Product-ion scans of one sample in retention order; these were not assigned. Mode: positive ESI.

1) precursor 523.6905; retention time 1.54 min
(163.053,4%)
(167.147,9%)
(246.898,11%)
(247.142,8%)
(247.274,4%)
(247.990,6%)
(251.178,13%)
(264.866,3%)
(268.241,7%)
(280.116,4%)
(282.113,100%)
(283.153,19%)
(283.267,5%)
(299.057,11%)
(504.303,14%)

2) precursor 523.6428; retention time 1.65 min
(164.990,4%)
(177.178,6%)
(195.145,3%)
(211.054,12%)
(242.147,6%)
(266.053,44%)
(280.107,29%)
(282.000,100%)
(282.138,24%)
(283.189,19%)
(298.147,11%)
(300.209,5%)
(507.114,3%)

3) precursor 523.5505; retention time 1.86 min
(282.022,100%)
(282.228,12%)
(309.979,3%)
(441.143,6%)
(463.897,47%)
(504.023,23%)

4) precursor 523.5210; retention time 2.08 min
(194.991,29%)
(223.178,85%)
(240.916,4%)
(247.022,36%)
(270.022,31%)
(280.042,6%)
(282.082,100%)
(286.105,5%)
(294.053,29%)
(461.991,76%)
(487.048,13%)

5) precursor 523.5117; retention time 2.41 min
(208.022,28%)
(225.053,24%)
(238.022,33%)
(267.990,9%)
(270.085,42%)
(280.016,38%)
(282.264,46%)
(282.897,35%)
(299.054,43%)
(299.289,14%)
(300.178,29%)
(328.085,100%)
(336.874,33%)
(349.054,38%)
(410.833,17%)
(416.397,56%)
(493.270,11%)
(507.116,86%)

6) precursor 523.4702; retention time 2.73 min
(150.809,100%)
(224.022,48%)
(224.959,36%)
(243.209,20%)
(282.176,13%)
(299.209,40%)
(300.243,31%)
(332.965,17%)
(364.803,14%)
(365.928,40%)
(445.304,82%)
(445.834,32%)
(449.896,13%)
(458.897,99%)
(468.835,11%)
(486.023,41%)
(489.053,26%)
(504.990,13%)

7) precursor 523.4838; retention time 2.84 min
(186.147,63%)
(269.114,19%)
(294.928,56%)
(299.115,38%)
(300.080,6%)
(303.025,57%)
(404.834,39%)
(450.241,26%)
(462.011,5%)
(491.439,23%)
(503.332,18%)
(505.400,100%)
(507.871,7%)
(521.205,8%)

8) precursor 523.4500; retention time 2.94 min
(260.927,30%)
(262.960,20%)
(264.928,30%)
(268.053,41%)
(274.864,22%)
(280.084,65%)
(282.116,22%)
(283.865,42%)
(297.053,31%)
(298.147,100%)
(299.116,33%)
(299.345,18%)
(299.770,22%)
(353.990,53%)
(355.771,17%)
(476.895,13%)
(504.146,28%)
(505.309,16%)

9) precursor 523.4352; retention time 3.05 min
(205.048,8%)
(215.923,8%)
(224.053,54%)
(266.115,54%)
(281.269,21%)
(286.053,32%)
(319.834,21%)
(350.803,100%)
(399.832,19%)
(422.674,7%)
(449.055,20%)
(461.521,22%)
(473.833,16%)
(480.991,36%)
(491.897,39%)
(503.934,19%)
(504.121,22%)
(517.114,13%)

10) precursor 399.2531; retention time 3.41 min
(165.043,6%)
(208.944,10%)
(241.866,6%)
(248.915,58%)
(249.906,9%)
(252.865,15%)
(276.866,8%)
(294.980,91%)
(295.854,9%)
(308.935,67%)
(309.110,12%)
(310.966,5%)
(320.940,7%)
(338.937,100%)
(368.899,5%)
(380.850,12%)
(381.928,6%)
(383.991,6%)

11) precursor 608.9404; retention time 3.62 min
(208.901,63%)
(226.956,46%)
(286.687,55%)
(286.917,80%)
(292.960,45%)
(305.844,100%)
(308.022,42%)
(326.954,39%)
(457.991,41%)
(499.991,62%)
(504.335,45%)
(505.998,85%)
(548.491,54%)
(549.054,51%)
(553.098,45%)
(589.089,54%)
(589.961,77%)
(592.078,60%)

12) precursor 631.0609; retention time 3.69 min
(297.019,35%)
(304.865,18%)
(326.893,100%)
(327.858,19%)
(344.916,20%)
(345.928,19%)
(353.213,22%)
(384.885,29%)
(406.928,17%)
(523.897,21%)
(548.928,21%)
(555.132,22%)
(564.335,17%)
(587.071,15%)
(593.356,23%)
(594.919,21%)
(611.040,16%)
(614.084,26%)

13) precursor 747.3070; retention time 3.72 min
(326.892,94%)
(328.846,55%)
(358.945,47%)
(365.834,52%)
(384.955,72%)
(385.889,31%)
(440.878,60%)
(455.019,44%)
(455.942,33%)
(471.939,64%)
(485.741,31%)
(630.084,36%)
(650.656,28%)
(673.238,100%)
(675.093,31%)
(684.863,30%)
(709.898,38%)
(711.156,29%)

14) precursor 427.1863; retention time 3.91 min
(141.003,10%)
(204.870,6%)
(223.035,11%)
(240.783,11%)
(241.834,4%)
(248.933,17%)
(280.926,7%)
(304.834,4%)
(308.944,100%)
(309.944,22%)
(322.927,46%)
(323.850,7%)
(326.943,31%)
(335.178,5%)
(338.987,5%)
(366.941,49%)
(367.872,4%)
(408.772,4%)

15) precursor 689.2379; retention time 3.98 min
(209.003,81%)
(210.011,5%)
(226.979,100%)
(227.983,8%)
(244.941,16%)
(325.888,20%)
(326.899,39%)
(327.362,3%)
(327.767,4%)
(343.765,4%)
(344.032,6%)
(344.905,87%)
(345.892,13%)
(645.061,2%)

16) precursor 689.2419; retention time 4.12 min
(302.897,47%)
(344.731,50%)
(344.951,70%)
(374.835,49%)
(420.885,54%)
(442.898,48%)
(467.710,59%)
(485.890,83%)
(486.868,53%)
(524.304,62%)
(539.929,48%)
(583.960,45%)
(593.961,69%)
(641.968,55%)
(651.152,100%)
(653.054,65%)
(671.189,46%)
(671.981,79%)

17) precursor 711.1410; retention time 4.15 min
(216.866,71%)
(261.148,88%)
(332.928,60%)
(361.920,96%)
(365.022,71%)
(386.865,62%)
(440.913,66%)
(460.959,68%)
(485.962,69%)
(515.835,75%)
(560.189,66%)
(595.105,100%)
(629.143,93%)
(649.586,69%)
(665.366,82%)
(692.193,87%)
(692.843,61%)
(693.037,89%)

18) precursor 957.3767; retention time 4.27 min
(469.926,31%)
(513.066,27%)
(525.994,37%)
(541.925,29%)
(543.084,73%)
(543.948,100%)
(559.991,29%)
(571.112,31%)
(571.977,60%)
(617.273,35%)
(664.210,36%)
(712.251,34%)
(858.086,49%)
(918.934,55%)
(920.167,60%)
(922.300,42%)
(938.934,58%)
(940.218,49%)

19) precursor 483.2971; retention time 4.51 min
(165.053,13%)
(191.115,9%)
(204.959,9%)
(238.934,57%)
(248.945,15%)
(266.965,100%)
(268.959,13%)
(295.161,20%)
(299.772,11%)
(408.954,85%)
(409.934,31%)
(420.980,77%)
(422.116,12%)
(422.345,11%)
(436.897,11%)
(442.867,25%)
(444.959,18%)
(465.959,11%)

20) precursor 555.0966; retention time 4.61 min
(249.011,13%)
(268.959,81%)
(269.983,17%)
(296.919,7%)
(309.006,26%)
(390.979,16%)
(393.059,9%)
(408.955,9%)
(448.980,15%)
(450.032,9%)
(451.043,100%)
(452.049,39%)
(453.026,8%)
(476.987,8%)
(490.985,20%)
(495.009,73%)
(496.018,18%)
(535.839,10%)

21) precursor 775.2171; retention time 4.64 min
(346.883,7%)
(397.869,15%)
(398.934,100%)
(399.927,16%)
(401.830,8%)
(410.993,8%)
(468.976,10%)
(510.993,14%)
(514.991,6%)
(544.961,9%)
(645.428,9%)
(647.022,11%)
(702.134,10%)
(711.047,6%)
(712.206,7%)
(755.076,11%)
(756.123,8%)
(757.135,7%)

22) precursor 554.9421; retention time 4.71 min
(220.990,26%)
(269.004,25%)
(282.078,24%)
(288.990,22%)
(294.945,45%)
(308.842,69%)
(430.902,27%)
(448.866,21%)
(449.175,28%)
(450.968,100%)
(451.932,46%)
(464.678,22%)
(495.032,27%)
(509.037,82%)
(510.939,55%)
(518.867,30%)
(536.554,26%)
(537.147,24%)

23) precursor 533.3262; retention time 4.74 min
(208.986,42%)
(210.026,8%)
(268.877,9%)
(286.922,7%)
(362.928,6%)
(370.857,19%)
(420.929,7%)
(437.027,10%)
(438.960,7%)
(479.099,22%)
(480.098,14%)
(496.043,7%)
(496.465,7%)
(497.029,75%)
(498.045,9%)
(514.479,7%)
(515.035,100%)
(516.078,16%)

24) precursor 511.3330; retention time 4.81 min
(204.968,9%)
(224.992,18%)
(248.914,15%)
(282.836,6%)
(308.991,19%)
(309.941,4%)
(320.959,4%)
(364.980,8%)
(388.926,5%)
(407.029,100%)
(408.077,23%)
(424.029,3%)
(432.863,13%)
(436.968,8%)
(449.033,4%)
(451.027,46%)
(452.024,15%)
(453.084,4%)

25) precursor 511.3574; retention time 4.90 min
(209.079,15%)
(244.022,13%)
(248.952,17%)
(308.912,39%)
(309.892,13%)
(382.845,15%)
(404.958,16%)
(405.934,14%)
(406.976,100%)
(439.014,34%)
(441.846,13%)
(449.025,49%)
(449.953,19%)
(450.103,15%)
(450.964,94%)
(451.964,30%)
(466.866,15%)
(493.087,19%)

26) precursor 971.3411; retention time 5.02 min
(480.917,22%)
(483.024,100%)
(484.027,20%)
(508.970,9%)
(511.026,27%)
(511.162,9%)
(512.074,10%)
(513.202,13%)
(525.090,9%)
(553.121,16%)
(677.083,9%)
(807.849,6%)
(815.200,8%)
(908.901,7%)
(910.326,8%)
(936.148,7%)
(952.444,7%)
(954.197,10%)

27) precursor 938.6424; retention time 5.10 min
(269.896,3%)
(353.867,6%)
(354.913,3%)
(393.938,4%)
(394.947,6%)
(411.899,8%)
(422.916,5%)
(465.015,6%)
(467.970,5%)
(468.918,3%)
(477.917,4%)
(478.958,2%)
(494.038,9%)
(495.044,9%)
(495.931,100%)
(496.930,78%)
(497.959,12%)
(693.981,3%)

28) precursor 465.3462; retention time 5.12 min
(170.928,24%)
(204.928,9%)
(238.982,100%)
(239.882,28%)
(248.897,71%)
(307.022,10%)
(333.991,13%)
(351.741,23%)
(375.084,9%)
(381.178,16%)
(392.984,19%)
(402.955,85%)
(403.941,14%)
(406.961,17%)
(421.959,9%)
(425.084,9%)
(445.936,42%)
(448.866,20%)

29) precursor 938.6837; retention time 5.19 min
(448.961,18%)
(449.975,5%)
(451.008,12%)
(464.994,2%)
(495.894,2%)
(511.072,100%)
(512.034,5%)
(893.194,2%)

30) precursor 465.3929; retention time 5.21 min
(162.985,66%)
(207.053,41%)
(208.928,47%)
(230.803,34%)
(237.115,63%)
(238.873,49%)
(245.116,65%)
(307.897,88%)
(335.897,47%)
(347.084,43%)
(362.928,72%)
(365.713,100%)
(401.084,53%)
(410.869,83%)
(420.983,100%)
(429.897,42%)
(446.053,55%)
(446.929,79%)

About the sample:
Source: Fungi
Acquired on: amaZon X
Preparation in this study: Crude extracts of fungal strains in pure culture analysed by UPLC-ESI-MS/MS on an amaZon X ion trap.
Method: UPLC-ESI-MS/MS, amaZon X
Material: crude extract of pure fungal culture
Setting: root endosphere isolate
Data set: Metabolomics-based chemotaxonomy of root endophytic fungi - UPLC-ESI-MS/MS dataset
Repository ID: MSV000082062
